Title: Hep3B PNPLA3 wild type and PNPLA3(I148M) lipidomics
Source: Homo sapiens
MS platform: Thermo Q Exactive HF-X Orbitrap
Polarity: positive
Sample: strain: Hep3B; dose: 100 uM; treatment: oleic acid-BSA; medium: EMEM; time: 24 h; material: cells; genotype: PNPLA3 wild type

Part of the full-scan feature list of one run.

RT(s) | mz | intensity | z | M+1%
150 | 400.3418 | 3.5e6 | 1 | 23
150 | 526.4312 | 2.2e6 | - | -
150 | 311.2555 | 6.5e5 | 1 | 18
150 | 394.3525 | 6.5e5 | - | -
151 | 600.4679 | 2.0e6 | 1 | 34
151 | 246.2427 | 6.2e5 | - | -
153 | 478.3288 | 5.5e5 | - | -
154 | 556.4416 | 2.9e6 | 1 | 35
155 | 518.3215 | 5.6e6 | 1 | 27
155 | 672.5252 | 1.1e6 | - | -
156 | 512.4155 | 3.4e6 | 1 | 30
156 | 429.2609 | 8.0e5 | 1 | 24
156 | 496.3053 | 6.5e5 | - | -
157 | 454.2924 | 7.8e6 | 1 | 22
157 | 286.3101 | 6.3e5 | - | -
158 | 468.3892 | 3.1e6 | 1 | 25
159 | 424.3629 | 2.0e6 | 1 | 24
162 | 492.3892 | 1.5e6 | 1 | 28
163 | 469.3132 | 3.0e6 | 1 | 32
163 | 380.3367 | 1.9e6 | 1 | 23
163 | 363.3101 | 1.0e6 | 1 | 21
163 | 567.3550 | 9.0e5 | 1 | 26
163 | 408.3680 | 7.4e5 | 1 | 27
163 | 525.8589 | 6.3e5 | - | -
163 | 532.9771 | 5.9e5 | - | -
164 | 544.3369 | 2.8e6 | 1 | 30
164 | 681.3427 | 6.6e5 | - | -
164 | 550.3746 | 6.6e5 | - | -
164 | 336.3105 | 6.1e5 | 1 | 18
164 | 760.5781 | 5.9e5 | - | -
165 | 628.4991 | 1.3e6 | 1 | 40
165 | 529.3609 | 9.3e5 | - | -
165 | 716.5513 | 8.1e5 | - | -
166 | 346.3330 | 6.8e5 | 1 | 17
166 | 509.3342 | 6.2e5 | 1 | 33
167 | 486.3457 | 1.1e6 | - | -
168 | 360.3621 | 1.6e6 | 1 | 27
168 | 502.2897 | 5.4e5 | 1 | 23
171 | 330.3001 | 7.6e5 | 1 | 26
173 | 420.3319 | 7.7e5 | 1 | 24
175 | 654.3318 | 1.3e6 | 1 | 37
175 | 682.3657 | 6.4e5 | 1 | 40
176 | 637.3051 | 1.2e6 | 1 | 36
178 | 376.2633 | 1.0e6 | 1 | 37
182 | 480.3449 | 2.1e6 | 1 | 30
189 | 482.3608 | 2.3e6 | 1 | 28
193 | 510.3556 | 6.3e6 | 1 | 29
193 | 408.2930 | 2.8e6 | 1 | 27
193 | 470.2148 | 5.8e5 | 1 | 28
198 | 358.3678 | 1.6e6 | 1 | 22
199 | 508.3765 | 7.1e5 | 1 | 30
199 | 536.3711 | 6.0e5 | 1 | 32
208 | 554.1761 | 1.1e6 | 1 | 46
208 | 371.1012 | 6.9e5 | 1 | 29
221 | 716.5516 | 1.0e6 | 1 | 43
221 | 430.3893 | 6.9e5 | 1 | 27
225 | 672.5255 | 1.7e6 | 1 | 38
229 | 650.4388 | 2.3e6 | 1 | 37
229 | 628.4994 | 2.2e6 | 1 | 37
229 | 353.2660 | 9.7e5 | 1 | 20
230 | 428.3731 | 1.2e6 | 1 | 26
231 | 584.4731 | 3.1e6 | 1 | 35
231 | 374.3627 | 1.2e6 | 1 | 25
234 | 352.2455 | 6.7e5 | - | -
235 | 540.4468 | 3.6e6 | 1 | 29
238 | 290.2688 | 5.5e5 | - | -
239 | 527.8981 | 9.8e5 | - | -
239 | 496.4205 | 3.7e6 | 1 | 31
239 | 562.3265 | 1.1e6 | 1 | 30
239 | 1047.7340 | 6.0e5 | 1 | 60
239 | 530.3787 | 5.5e5 | 1 | 35
240 | 676.4544 | 2.7e6 | 1 | 38
243 | 379.2815 | 6.0e6 | 1 | 26
243 | 452.3941 | 2.7e6 | 1 | 23
243 | 743.5601 | 1.9e6 | 1 | 47
243 | 738.6052 | 1.5e6 | 1 | 46
243 | 339.2891 | 1.3e6 | 1 | 23
243 | 357.2996 | 1.2e6 | 1 | 22
243 | 504.3060 | 1.2e6 | 1 | 29
243 | 265.2523 | 8.9e5 | 1 | 19
243 | 761.5726 | 7.7e5 | 1 | 47
243 | 735.5747 | 7.7e5 | 1 | 51
243 | 341.3050 | 7.1e5 | 1 | 24
243 | 441.2523 | 6.6e5 | 1 | 29
243 | 756.6153 | 6.4e5 | 1 | 57
244 | 550.3865 | 6.5e6 | 1 | 33
248 | 408.3681 | 1.8e6 | 1 | 25
248 | 391.3414 | 1.0e6 | 1 | 21
250 | 508.3399 | 1.0e6 | 1 | 30
254 | 364.3419 | 6.7e5 | 1 | 23
266 | 364.2142 | 6.2e5 | 1 | 28
271 | 430.3639 | 1.5e6 | 1 | 28
271 | 431.3843 | 1.2e6 | 1 | 25
271 | 228.1958 | 9.1e5 | 1 | 16
271 | 408.3083 | 7.1e5 | 1 | 25
272 | 538.3867 | 1.1e6 | 1 | 31
272 | 226.1801 | 6.9e5 | 1 | 13
284 | 508.3762 | 1.2e6 | 1 | 32
287 | 466.3293 | 5.5e5 | 1 | 30
294 | 510.3919 | 1.5e6 | 1 | 30
295 | 628.1947 | 1.2e6 | 1 | 60
296 | 538.3868 | 2.2e6 | 1 | 33
300 | 430.3639 | 1.1e6 | 1 | 22
300 | 228.1958 | 9.6e5 | 1 | 15
300 | 431.3843 | 9.5e5 | 1 | 27
300 | 244.1907 | 5.9e5 | 1 | 17
308 | 725.6877 | 6.3e5 | 1 | 31
311 | 746.6775 | 3.3e6 | 1 | 57
329 | 723.6009 | 5.8e6 | 1 | 49
329 | 739.5736 | 1.6e6 | 1 | 47
329 | 746.6610 | 1.4e6 | - | -
329 | 704.6324 | 9.8e5 | 1 | 21
329 | 288.9219 | 7.9e5 | - | -
329 | 327.2269 | 6.0e5 | 1 | 16
331 | 352.2456 | 6.7e5 | - | -
334 | 745.6564 | 4.1e6 | - | -
334 | 746.6753 | 3.4e6 | 1 | 56
341 | 464.3732 | 1.0e6 | - | -
341 | 465.3402 | 6.7e5 | - | -
341 | 422.3258 | 5.6e5 | 1 | 30
342 | 435.3214 | 5.1e6 | - | -
342 | 868.6452 | 6.4e5 | 2 | 87
344 | 391.2600 | 6.1e5 | - | -
346 | 490.3888 | 5.8e5 | 1 | 51
347 | 819.5163 | 5.1e6 | 1 | 53
347 | 209.0807 | 3.1e6 | 1 | 12
347 | 279.1588 | 2.9e6 | 1 | 19
347 | 464.3367 | 2.5e6 | - | -
347 | 408.3106 | 7.2e5 | - | -
347 | 251.1276 | 5.4e5 | - | -
348 | 568.4783 | 5.6e5 | 1 | 39
349 | 450.3573 | 1.8e6 | - | -
349 | 436.3252 | 1.4e6 | - | -
349 | 520.4358 | 1.2e6 | - | -
356 | 393.2978 | 6.5e5 | 1 | 28
360 | 578.4179 | 1.1e6 | 1 | 35
364 | 552.4023 | 1.6e6 | 1 | 31
364 | 536.3708 | 5.5e5 | 1 | 39
370 | 718.6459 | 1.2e6 | 1 | 51
371 | 683.6081 | 1.8e6 | 1 | 50
371 | 700.6067 | 7.1e5 | - | -
371 | 605.4093 | 5.8e5 | 1 | 39
373 | 745.6564 | 6.8e6 | - | -
373 | 746.6731 | 4.0e6 | 1 | 55
373 | 665.5976 | 2.1e6 | 1 | 49
373 | 739.5735 | 1.0e6 | 1 | 50
373 | 760.6913 | 5.6e5 | 1 | 63
374 | 723.6007 | 6.9e6 | 1 | 49
374 | 759.6719 | 6.1e5 | - | -
375 | 699.6033 | 1.4e6 | - | -
375 | 926.6880 | 9.1e5 | 2 | 114
375 | 623.8031 | 5.6e5 | 3 | 126
376 | 725.6875 | 1.8e6 | 1 | 35
377 | 367.3358 | 1.7e6 | 1 | 29
378 | 703.5396 | 5.9e5 | - | -
382 | 401.3412 | 1.2e6 | 1 | 28
383 | 955.7091 | 7.8e5 | 2 | 103
384 | 702.2138 | 1.9e6 | 1 | 65
384 | 643.1504 | 6.4e5 | 3 | 101
384 | 729.2243 | 6.0e5 | 1 | 52
391 | 739.5733 | 1.3e6 | 1 | 46
392 | 760.6923 | 6.5e5 | - | -
392 | 759.6719 | 6.5e5 | - | -
393 | 723.6007 | 7.7e6 | 1 | 49
393 | 745.6563 | 7.5e6 | - | -
393 | 703.6279 | 5.0e6 | - | -
393 | 746.6721 | 3.7e6 | 1 | 59
393 | 570.4574 | 2.6e6 | 1 | 37
393 | 526.4312 | 2.4e6 | - | -
393 | 614.4837 | 2.3e6 | 1 | 36
393 | 658.5099 | 2.0e6 | - | -
393 | 702.5364 | 1.5e6 | - | -
393 | 790.5885 | 7.4e5 | 1 | 47
393 | 984.7293 | 7.3e5 | 2 | 122
393 | 662.4975 | 7.1e5 | 3 | 157
396 | 527.4346 | 7.6e5 | - | -
397 | 704.6333 | 1.5e6 | - | -
397 | 726.6920 | 6.7e5 | 1 | 22
399 | 748.6856 | 6.1e5 | - | -
401 | 725.6873 | 1.6e6 | - | -
401 | 681.8447 | 8.4e5 | 3 | 118
401 | 1013.7507 | 6.1e5 | 2 | 113
402 | 536.4074 | 5.9e5 | 1 | 31
406 | 494.3601 | 1.4e6 | 1 | 23
410 | 701.1925 | 8.4e5 | 3 | 104
410 | 1042.7716 | 6.5e5 | 2 | 98
412 | 538.4231 | 1.0e6 | 1 | 37
414 | 482.3240 | 8.6e5 | 1 | 32
414 | 859.6053 | 7.5e5 | - | -
415 | 463.3533 | 1.1e6 | 1 | 28
419 | 720.5428 | 6.5e5 | 3 | 133
421 | 858.5276 | 7.4e5 | 1 | 52
423 | 457.2712 | 1.2e6 | 1 | 28
424 | 441.2973 | 4.2e6 | 1 | 28
424 | 464.3732 | 1.8e6 | 1 | 33
425 | 419.3153 | 4.1e6 | 1 | 26
427 | 665.5975 | 2.8e6 | 1 | 49
427 | 683.6081 | 2.3e6 | 1 | 52
428 | 699.6033 | 1.7e6 | 1 | 48
428 | 729.6501 | 1.4e6 | 1 | 52
